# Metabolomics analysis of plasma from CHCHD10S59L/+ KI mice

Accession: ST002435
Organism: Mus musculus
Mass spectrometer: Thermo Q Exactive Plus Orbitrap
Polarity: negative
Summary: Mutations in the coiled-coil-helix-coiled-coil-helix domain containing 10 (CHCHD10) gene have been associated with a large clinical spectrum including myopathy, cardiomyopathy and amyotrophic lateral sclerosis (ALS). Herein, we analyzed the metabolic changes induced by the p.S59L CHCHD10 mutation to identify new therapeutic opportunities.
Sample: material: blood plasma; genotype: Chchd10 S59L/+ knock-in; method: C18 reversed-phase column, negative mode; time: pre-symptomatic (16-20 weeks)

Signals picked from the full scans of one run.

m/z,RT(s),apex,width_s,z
613.154,854,3.5e5,5,1
184.915,854,3.4e5,18,-
354.302,855,3.0e5,2,1
331.123,855,2.2e5,10,-
580.363,855,2.2e5,8,-
832.608,855,2.0e5,8,1
114.989,855,2.2e5,19,-
802.562,856,1.9e5,10,-
304.914,856,3.8e5,8,-
306.920,856,1.9e5,8,-
433.333,857,9.5e5,3,1
115.932,857,3.3e5,2,-
656.886,857,2.0e5,6,-
501.321,857,1.9e5,3,1
328.904,857,1.9e5,8,-
830.594,857,1.9e5,13,-
114.933,857,7.0e5,5,-
491.324,857,3.4e5,3,1
327.255,857,2.4e5,3,1
426.302,857,1.8e5,2,1
520.911,858,6.5e5,8,1
582.882,858,5.1e5,7,-
362.941,858,2.8e5,12,1
396.892,858,2.4e5,8,-
576.865,858,1.8e5,6,-
145.923,858,3.0e5,10,-
134.894,858,1.9e5,8,-
636.388,858,6.8e5,6,-
449.151,859,7.7e5,10,-
514.894,859,6.6e5,8,-
698.426,859,4.3e5,4,1
588.899,859,4.1e5,7,1
509.397,859,2.6e5,3,1
440.889,859,2.5e5,9,-
650.869,859,2.5e5,7,-
372.902,859,2.2e5,6,-
508.877,859,2.1e5,7,-
173.925,859,4.0e5,10,-
352.286,859,1.9e5,3,1
552.368,860,4.5e5,8,-
637.392,860,2.3e5,6,1
847.547,860,1.7e5,5,1
499.413,861,2.2e5,2,1
341.306,861,4.0e5,2,1
100.932,861,5.0e5,10,-
421.297,861,2.8e5,3,1
224.129,861,2.2e5,6,-
450.154,861,2.2e5,9,-
397.237,862,2.2e5,2,-
299.223,862,1.9e5,5,-
772.326,862,9.5e5,6,1
766.309,862,4.1e5,6,1
509.345,862,3.1e5,5,1
368.317,862,2.8e5,4,1
706.344,862,2.1e5,6,-
217.952,862,2.1e5,9,-
641.295,863,2.4e5,6,-
377.273,863,4.7e5,42,-
360.194,863,3.2e5,2,-
401.310,863,2.3e5,10,-
242.176,863,2.2e5,3,-
313.239,863,1.8e5,4,-
508.341,864,1.1e6,6,-
558.334,864,7.5e5,6,1
654.309,864,6.4e5,6,-
640.293,864,4.9e5,6,-
840.313,864,3.8e5,7,-
187.941,864,3.5e5,6,-
256.156,864,2.7e5,6,-
410.214,864,2.5e5,3,1
850.656,864,2.3e5,2,1
463.266,864,2.3e5,2,-
458.376,864,2.2e5,9,-
722.296,864,1.9e5,6,-
626.322,864,1.9e5,6,-
698.321,864,6.9e5,5,1
622.374,864,2.8e5,6,1
655.312,864,2.7e5,6,-
834.296,864,2.3e5,6,-
89.023,865,1.0e6,77,-
101.023,865,2.1e5,3,-
442.167,865,4.4e5,6,-
367.286,865,1.8e5,3,-
396.218,865,5.4e5,3,1
595.171,866,4.3e5,3,1
533.456,866,4.3e5,2,1
595.426,866,3.0e5,2,1
601.444,866,3.0e5,2,1
669.431,866,2.5e5,2,1
459.196,866,1.1e6,3,1
799.389,866,1.7e5,3,1
453.179,867,9.7e5,3,1
527.183,867,7.5e5,3,1
521.166,867,5.7e5,4,1
589.154,867,4.8e5,4,1
610.392,867,3.4e5,2,1
353.164,867,3.2e5,3,1
663.414,867,2.7e5,2,1
663.158,867,2.3e5,3,1
594.398,867,2.2e5,2,1
